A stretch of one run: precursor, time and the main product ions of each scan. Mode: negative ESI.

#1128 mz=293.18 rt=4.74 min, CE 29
ProductMz;I(rel)
236.07;1000
221.11;316

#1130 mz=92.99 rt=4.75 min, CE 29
ProductMz;I(rel)
92.79;1000

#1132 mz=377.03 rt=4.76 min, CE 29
ProductMz;I(rel)
315.06;302
293.05;1000

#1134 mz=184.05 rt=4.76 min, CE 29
ProductMz;I(rel)
165.76;1000
164.83;939
154.97;320
145.80;261
141.04;215
138.95;432
132.83;207
120.85;212
90.87;195
88.86;951

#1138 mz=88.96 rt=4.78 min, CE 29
ProductMz;I(rel)
88.74;1000
87.87;141

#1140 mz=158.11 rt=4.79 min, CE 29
ProductMz;I(rel)
158.05;1000
139.00;13
128.85;5
114.84;17
112.86;13
111.87;11

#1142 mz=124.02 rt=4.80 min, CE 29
ProductMz;I(rel)
123.79;1000
105.79;42
104.95;163
103.85;107
90.80;80
79.51;677
61.73;806
61.13;101
59.90;37

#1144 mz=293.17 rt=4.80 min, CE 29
ProductMz;I(rel)
249.09;258
235.98;1000
220.98;397
193.07;304

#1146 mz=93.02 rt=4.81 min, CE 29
ProductMz;I(rel)
92.80;1000
92.02;45

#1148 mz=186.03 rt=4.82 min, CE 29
ProductMz;I(rel)
168.02;385
166.85;1000
165.89;351
147.92;317
146.93;597
124.93;300
123.89;411
92.83;248
91.73;319
90.74;240

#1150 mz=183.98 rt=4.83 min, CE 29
ProductMz;I(rel)
165.86;990
164.94;1000
146.92;270
146.08;312
145.00;245
141.08;245
138.96;466
123.78;261
120.87;332
88.86;953

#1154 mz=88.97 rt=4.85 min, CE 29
ProductMz;I(rel)
88.83;1000
87.84;139

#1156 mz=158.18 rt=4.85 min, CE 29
ProductMz;I(rel)
158.07;1000
138.94;5
128.93;9
114.88;29
114.08;9
112.85;14
111.87;19

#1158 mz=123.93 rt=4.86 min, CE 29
ProductMz;I(rel)
123.91;1000
104.96;154
104.15;45
92.89;84
91.83;69
90.73;127
79.73;744
78.77;97
61.73;799
59.74;114

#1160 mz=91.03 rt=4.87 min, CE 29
ProductMz;I(rel)
90.75;1000
88.68;11

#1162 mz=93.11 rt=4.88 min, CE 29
ProductMz;I(rel)
92.80;1000
91.98;36

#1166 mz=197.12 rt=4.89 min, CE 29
ProductMz;I(rel)
180.93;76
180.07;85
179.02;1000
152.99;383

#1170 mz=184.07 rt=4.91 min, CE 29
ProductMz;I(rel)
165.88;1000
164.85;641
164.16;220
147.00;269
145.92;343
140.91;241
138.94;198
123.89;181
120.84;250
88.91;629

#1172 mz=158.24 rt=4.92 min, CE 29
ProductMz;I(rel)
157.96;1000
138.88;11
128.92;12
114.86;33
114.00;12
112.89;11

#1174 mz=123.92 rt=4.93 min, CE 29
ProductMz;I(rel)
123.81;1000
105.97;33
104.87;198
96.77;46
93.83;44
90.80;268
79.57;509
61.80;832
59.90;36

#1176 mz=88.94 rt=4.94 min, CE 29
ProductMz;I(rel)
88.81;1000
70.92;4

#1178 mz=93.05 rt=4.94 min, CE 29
ProductMz;I(rel)
92.72;1000
72.91;3
61.89;1

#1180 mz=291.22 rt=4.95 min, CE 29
ProductMz;I(rel)
160.89;1000
158.87;88
142.81;54
112.80;120
100.87;219

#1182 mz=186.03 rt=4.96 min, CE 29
ProductMz;I(rel)
167.91;490
166.97;1000
165.92;464
147.93;432
146.94;494
140.86;233
124.94;293
123.86;397
92.82;270
91.74;319

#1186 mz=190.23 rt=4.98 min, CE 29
ProductMz;I(rel)
190.16;1000
189.42;151

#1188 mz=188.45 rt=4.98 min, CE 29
ProductMz;I(rel)
173.18;256
170.08;676
169.13;641
162.87;483
157.74;327
144.80;158
143.95;153
143.02;225
125.06;1000
98.85;210

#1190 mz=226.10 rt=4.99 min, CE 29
ProductMz;I(rel)
210.02;122
209.08;1000
208.01;956
199.17;41
198.14;326
181.10;106

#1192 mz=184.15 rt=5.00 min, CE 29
ProductMz;I(rel)
184.23;172
165.85;1000
164.93;674
146.14;283
141.08;248
139.93;188
138.94;215
120.77;167
91.76;162
88.81;692

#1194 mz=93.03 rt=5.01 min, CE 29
ProductMz;I(rel)
92.79;1000
73.88;3

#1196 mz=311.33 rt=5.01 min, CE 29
ProductMz;I(rel)
294.17;174
293.15;1000
292.14;483
275.20;440
213.04;67
201.01;519
185.01;117
182.98;91
172.06;133
170.90;942

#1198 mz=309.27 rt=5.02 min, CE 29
ProductMz;I(rel)
292.16;160
291.12;1000
265.01;50
193.11;89
170.93;147
154.94;117

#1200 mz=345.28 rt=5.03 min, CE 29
ProductMz;I(rel)
331.17;47
313.32;141
309.24;1000

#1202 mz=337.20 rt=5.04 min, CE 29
ProductMz;I(rel)
319.13;316
216.97;41
195.06;177
140.87;1000
124.98;223
122.96;436

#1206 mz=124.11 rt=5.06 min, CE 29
ProductMz;I(rel)
123.84;913
104.82;147
103.74;93
96.90;56
90.73;111
79.63;576
61.81;1000
59.80;89

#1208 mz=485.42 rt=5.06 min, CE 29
ProductMz;I(rel)
468.45;294
467.35;1000
466.61;210
440.95;94
323.19;406
249.17;152
178.99;64
161.95;68
160.98;898
158.93;134

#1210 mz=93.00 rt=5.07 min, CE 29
ProductMz;I(rel)
92.75;1000
75.04;1
72.88;3

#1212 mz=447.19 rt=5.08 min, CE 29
ProductMz;I(rel)
447.20;1000
432.26;48
418.24;54
417.24;276
347.13;122
267.24;26
240.88;24
178.92;33
158.92;64
148.82;98

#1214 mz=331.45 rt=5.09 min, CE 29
ProductMz;I(rel)
331.30;284
314.30;237
313.23;1000

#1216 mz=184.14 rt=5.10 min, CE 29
ProductMz;I(rel)
165.77;1000
164.91;933
147.03;274
145.93;225
140.91;348
139.97;234
138.97;363
132.85;210
120.84;196
88.87;916

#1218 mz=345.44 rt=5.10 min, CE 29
ProductMz;I(rel)
332.40;77
331.31;330
327.39;41
314.41;214
313.37;1000

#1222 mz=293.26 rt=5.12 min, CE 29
ProductMz;I(rel)
275.17;1000
185.03;65
170.98;246

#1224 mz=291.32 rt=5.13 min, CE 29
ProductMz;I(rel)
289.21;70
274.18;97
273.17;520
247.16;222
208.97;73
197.11;142
186.11;98
185.00;1000
171.13;114
124.99;58

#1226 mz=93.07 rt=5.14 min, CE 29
ProductMz;I(rel)
92.80;1000
71.89;1

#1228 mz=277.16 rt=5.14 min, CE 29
ProductMz;I(rel)
234.12;160
233.04;1000
206.12;72
205.02;556
120.86;75

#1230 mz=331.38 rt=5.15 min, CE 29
ProductMz;I(rel)
331.25;286
314.25;236
313.28;1000

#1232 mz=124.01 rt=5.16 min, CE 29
ProductMz;I(rel)
123.85;855
104.87;193
103.98;51
96.80;46
93.05;54
91.78;68
90.78;183
79.63;597
61.67;1000
59.78;89

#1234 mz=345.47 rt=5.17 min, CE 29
ProductMz;I(rel)
332.45;93
331.24;348
314.23;246
313.15;1000

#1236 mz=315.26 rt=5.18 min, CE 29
ProductMz;I(rel)
313.19;45
298.24;198
297.15;1000
296.18;123
295.19;83
279.22;67
170.98;65

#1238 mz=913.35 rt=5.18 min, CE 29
ProductMz;I(rel)
836.52;81
675.26;363
657.20;1000
653.22;387
635.22;955
415.21;75
397.12;600
379.22;936
286.92;75
277.26;239

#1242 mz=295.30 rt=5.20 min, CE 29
ProductMz;I(rel)
278.35;87
277.21;1000
172.05;42
171.04;702

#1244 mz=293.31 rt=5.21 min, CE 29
ProductMz;I(rel)
275.09;245
249.07;127
236.00;361
221.06;133
209.06;74
196.99;320
186.04;104
184.96;1000
148.94;69
124.86;60

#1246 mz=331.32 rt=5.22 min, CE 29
ProductMz;I(rel)
331.38;303
314.32;226
313.29;1000

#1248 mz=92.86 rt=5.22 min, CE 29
ProductMz;I(rel)
92.83;1000
71.96;1

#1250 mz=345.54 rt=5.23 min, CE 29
ProductMz;I(rel)
332.36;81
331.36;351
314.31;243
313.27;1000

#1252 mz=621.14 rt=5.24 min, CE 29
ProductMz;I(rel)
579.10;116
561.02;62
551.15;121
537.10;1000

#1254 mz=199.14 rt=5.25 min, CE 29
ProductMz;I(rel)
198.96;1000
180.87;28

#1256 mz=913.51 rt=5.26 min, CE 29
ProductMz;I(rel)
675.29;284
657.20;1000
653.35;357
635.27;851
415.27;99
397.15;522
379.23;973
287.16;46
277.10;285

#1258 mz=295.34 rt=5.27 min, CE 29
ProductMz;I(rel)
278.27;109
277.22;490
252.17;185
251.20;1000
185.00;113
155.04;501
151.06;192
140.92;109
138.99;114
124.86;128

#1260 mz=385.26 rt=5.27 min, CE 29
ProductMz;I(rel)
356.18;196
355.08;1000
148.86;55

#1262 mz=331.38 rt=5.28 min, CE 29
ProductMz;I(rel)
331.26;302
314.25;239
313.27;1000

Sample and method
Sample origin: Nicotiana tabacum
Preparation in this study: Lyophilized leaf (6 mg) extracted in methanol with recovery standards on a MicroLab STAR system; split for LC and GC. LC-MS on Thermo LTQ in positive and negative ion modes.
Run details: strain: White Burley; material: leaf; method: LC-MS negative ion mode, Thermo LTQ
Project: M-CMV infected Nicotiana tabacum
